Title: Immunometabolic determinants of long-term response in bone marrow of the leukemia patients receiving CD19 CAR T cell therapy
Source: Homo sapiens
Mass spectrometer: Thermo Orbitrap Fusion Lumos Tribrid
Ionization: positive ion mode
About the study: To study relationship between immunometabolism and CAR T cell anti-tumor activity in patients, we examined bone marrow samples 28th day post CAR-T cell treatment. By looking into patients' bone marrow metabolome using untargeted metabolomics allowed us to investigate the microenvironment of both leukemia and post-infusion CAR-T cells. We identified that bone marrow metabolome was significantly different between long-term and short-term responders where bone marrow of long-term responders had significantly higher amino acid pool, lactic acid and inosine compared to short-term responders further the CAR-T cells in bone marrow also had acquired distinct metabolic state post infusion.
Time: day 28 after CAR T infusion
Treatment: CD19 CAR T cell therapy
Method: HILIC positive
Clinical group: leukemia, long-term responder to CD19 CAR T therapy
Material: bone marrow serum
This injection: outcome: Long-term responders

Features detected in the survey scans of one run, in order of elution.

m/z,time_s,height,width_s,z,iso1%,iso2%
102.1277,132,1.3e6,4,-,-,-
192.1594,132,6.6e5,8,-,-,-
104.9923,132,3.1e5,7,-,-,-
264.1728,132,2.6e5,6,-,-,-
268.9984,132,2.1e5,3,-,-,-
254.0178,132,2.0e5,41,-,-,-
86.0600,133,9.6e5,6,-,-,-
256.2999,133,2.8e5,13,-,-,-
102.0549,133,2.3e5,19,-,-,-
496.3824,133,2.0e5,31,-,-,-
157.0608,133,2.0e5,17,-,-,-
147.0764,133,1.0e6,18,-,-,-
97.0760,133,8.5e5,14,-,-,-
202.2165,133,4.9e5,13,-,-,-
151.0615,133,2.7e5,10,-,-,-
233.9934,134,2.8e5,17,-,-,-
158.9640,134,1.7e5,9,-,-,-
150.0583,134,5.0e5,10,-,-,-
526.2923,134,2.3e5,40,-,-,-
282.2792,134,2.0e5,36,-,-,-
113.0597,134,1.7e5,20,-,-,-
86.0600,135,1.0e6,4,-,-,-
84.0637,135,2.1e5,5,-,-,-
365.1593,135,2.0e5,19,-,-,-
280.2636,135,1.9e5,8,-,-,-
170.0712,136,1.2e6,40,-,-,-
178.2884,136,6.6e5,7,-,-,-
362.1243,136,4.4e5,18,-,-,-
362.1303,136,4.2e5,10,-,-,-
199.1077,136,2.0e5,19,-,-,-
318.1613,136,1.8e6,18,-,-,-
362.1165,136,2.0e5,4,-,-,-
491.2831,136,1.7e5,72,-,-,-
191.1543,137,2.1e5,47,-,-,-
140.0818,137,2.1e5,10,-,-,-
188.0819,137,2.0e5,35,-,-,-
102.1277,138,1.5e6,8,-,-,-
261.1034,138,3.1e5,16,-,-,-
319.1648,138,4.2e5,14,-,-,-
198.1852,138,3.1e5,49,-,-,-
137.0790,138,2.2e5,9,-,-,-
508.3397,138,1.7e5,18,-,-,-
732.5527,138,1.7e5,9,-,-,-
363.1800,138,1.6e5,8,-,-,-
144.9822,139,1.2e6,13,-,-,-
156.1383,139,2.7e5,85,-,-,-
261.1310,139,2.5e5,17,-,-,-
163.0502,139,1.7e5,69,-,-,-
150.0583,140,5.2e5,8,-,-,-
160.9649,140,3.7e5,20,-,-,-
210.0091,140,2.5e5,76,-,-,-
338.3418,140,6.3e5,24,1,32,-
178.2907,140,4.4e5,5,-,-,-
172.1332,140,2.4e5,39,-,-,-
392.1253,140,1.8e5,16,-,-,-
378.1460,141,1.9e5,11,-,-,-
228.1959,142,1.4e6,94,-,-,-
116.0706,142,7.4e5,14,-,-,-
296.1317,142,2.1e5,23,-,-,-
158.1539,142,2.0e5,73,-,-,-
152.0473,142,1.8e5,88,-,-,-
290.0315,142,1.9e6,13,1,12,-
211.0044,142,2.2e5,14,-,-,-
271.0255,144,9.1e5,14,-,-,-
168.9825,144,2.9e5,32,-,-,-
225.1347,144,2.0e5,35,-,-,-
219.0897,144,2.3e5,19,-,-,-
162.0550,145,2.5e5,40,-,-,-
229.9989,146,5.2e5,14,-,-,-
246.1523,146,2.7e5,13,-,-,-
248.0095,146,2.7e5,13,-,-,-
193.0063,146,1.8e5,6,-,-,-
121.0720,146,6.2e5,6,-,-,-
178.2877,146,5.4e5,4,-,-,-
165.9829,148,2.0e5,25,-,-,-
253.1046,149,8.6e5,54,-,-,-
303.1535,149,2.1e5,22,-,-,-
381.1711,149,1.8e5,22,-,-,-
163.1481,150,2.0e5,62,-,-,-
302.1501,150,1.1e6,23,-,-,-
97.0760,150,8.4e5,10,-,-,-
104.1070,150,6.1e5,5,-,-,-
104.9923,150,2.7e5,7,-,-,-
311.1856,150,1.7e5,12,-,-,-
254.1078,151,2.4e5,8,-,-,-
290.2691,151,1.9e5,34,-,-,-
161.0921,151,1.9e5,21,-,-,-
214.1437,151,1.9e5,25,-,-,-
148.0632,151,1.8e5,42,-,-,-
147.0553,152,1.4e6,62,-,-,-
107.0491,152,1.1e6,5,-,-,-
264.1761,152,4.0e5,27,-,-,-
229.1992,152,2.2e5,49,-,-,-
212.1182,152,3.0e5,8,-,-,-
113.0345,152,2.1e5,15,-,-,-
397.9629,152,1.8e5,57,-,-,-
121.1012,152,1.6e5,42,-,-,-
262.1439,153,6.8e5,21,-,-,-
228.0198,153,4.4e5,79,-,-,-
258.2064,153,3.4e5,81,-,-,-
211.9931,153,2.6e5,15,-,-,-
113.0709,153,1.7e5,11,-,-,-
196.1260,153,1.7e5,33,-,-,-
178.2896,153,7.2e5,5,-,-,-
502.2925,153,3.7e5,40,-,-,-
241.0933,153,1.9e5,13,-,-,-
396.1988,153,1.8e5,32,-,-,-
102.1277,154,1.8e6,13,-,-,-
338.1576,154,3.6e5,64,-,-,-
234.0874,154,2.8e5,23,-,-,-
267.0837,154,2.4e5,69,-,-,-
300.2019,154,2.2e5,43,-,-,-
313.1182,154,1.8e5,56,-,-,-
111.0804,154,1.7e5,20,-,-,-
115.0753,155,1.6e5,11,-,-,-
137.0790,155,1.6e5,9,-,-,-
363.1803,155,1.8e5,25,-,-,-
264.1464,156,4.1e5,13,-,-,-
167.0563,156,3.2e5,11,-,-,-
499.3482,156,1.9e5,48,-,-,-
506.2742,156,1.7e5,57,-,-,-
125.0709,156,1.2e6,18,-,-,-
379.1743,156,2.0e5,27,-,-,-
478.3286,156,1.8e5,38,-,-,-
263.1476,156,1.7e5,16,-,-,-
107.0491,157,1.4e6,6,-,-,-
265.1563,157,2.8e5,5,-,-,-
74.0059,157,1.9e5,21,-,-,-
113.0458,158,1.7e5,58,-,-,-
793.5928,159,2.6e5,20,-,-,-
139.0502,159,2.6e5,14,-,-,-
180.1020,159,1.7e5,13,-,-,-
144.0655,159,1.6e5,6,-,-,-
790.5735,159,1.6e5,12,-,-,-
133.0760,159,2.8e5,32,-,-,-
174.0744,159,2.8e5,41,-,-,-
121.0396,159,2.2e5,13,-,-,-
272.1502,159,1.9e5,68,-,-,-
158.9640,160,2.4e5,4,-,-,-
792.5892,160,4.7e5,20,-,-,-
167.0927,161,4.3e5,16,-,-,-
177.0659,162,3.6e5,33,-,-,-
388.2542,163,1.6e5,9,-,-,-
107.0491,163,1.5e6,2,-,-,-
336.3109,163,1.7e5,26,-,-,-
401.3451,163,1.7e5,10,-,-,-
175.0503,164,2.5e5,26,-,-,-
125.0709,164,1.4e6,6,1,8,-
766.5737,164,1.3e6,14,1,51,-
217.1047,164,7.1e5,2,-,-,-
192.1594,165,3.2e5,10,-,-,-
308.2797,165,2.7e5,39,-,-,-
797.6237,165,2.6e5,15,-,-,-
794.6051,166,1.8e6,16,1,55,-
86.0600,166,7.4e5,10,-,-,-
245.0955,166,2.0e5,15,-,-,-
158.9640,167,3.1e5,7,-,-,-
261.1308,167,2.8e5,4,-,-,-
228.2324,167,3.5e5,29,-,-,-
114.0913,168,9.2e5,9,-,-,-
796.6182,168,5.9e5,17,-,-,-
485.2575,168,1.7e5,13,-,-,-
144.9822,169,1.3e6,26,-,-,-
178.2891,169,9.4e5,6,-,-,-
102.1277,172,1.9e6,18,-,-,-
107.0491,172,1.6e6,10,-,-,-
178.0710,173,3.3e5,30,-,-,-
178.2874,174,1.1e6,4,-,-,-
796.5837,174,3.0e5,8,-,-,-
148.0393,174,7.0e5,32,-,-,-
101.0597,174,1.6e5,11,-,-,-
768.5896,175,1.7e6,17,1,53,-
279.0934,175,4.4e5,15,-,-,-
86.9537,175,3.1e5,10,-,-,-
797.5872,175,2.2e5,8,-,-,-
742.5745,176,6.8e5,14,-,-,-
107.0491,177,1.7e6,3,-,-,-
771.6087,177,2.6e5,22,-,-,-
272.1857,178,2.0e5,9,-,-,-
86.9519,178,5.0e5,14,-,-,-
87.0634,178,2.6e5,16,-,-,-
125.0709,179,1.3e6,16,-,-,-
743.5779,179,3.6e5,12,-,-,-
299.1620,179,1.6e5,25,-,-,-
427.3612,180,1.8e5,20,-,-,-
107.0491,180,1.7e6,7,-,-,-
772.6200,180,1.8e5,3,-,-,-
242.2843,181,1.6e5,2,-,-,-
178.2898,182,1.6e6,3,-,-,-
102.0913,182,4.1e5,49,-,-,-
468.3895,182,2.1e5,12,-,-,-
319.2844,182,1.7e5,13,-,-,-
750.5429,182,1.6e5,7,-,-,-
178.2871,183,1.4e6,6,-,-,-
550.6283,183,1.7e5,6,-,-,-
108.0525,183,1.9e5,25,-,-,-
116.1070,183,1.7e5,7,-,-,-
754.5379,184,4.3e5,17,-,-,-
745.5934,184,2.9e5,19,-,-,-
158.9640,184,2.5e5,7,-,-,-
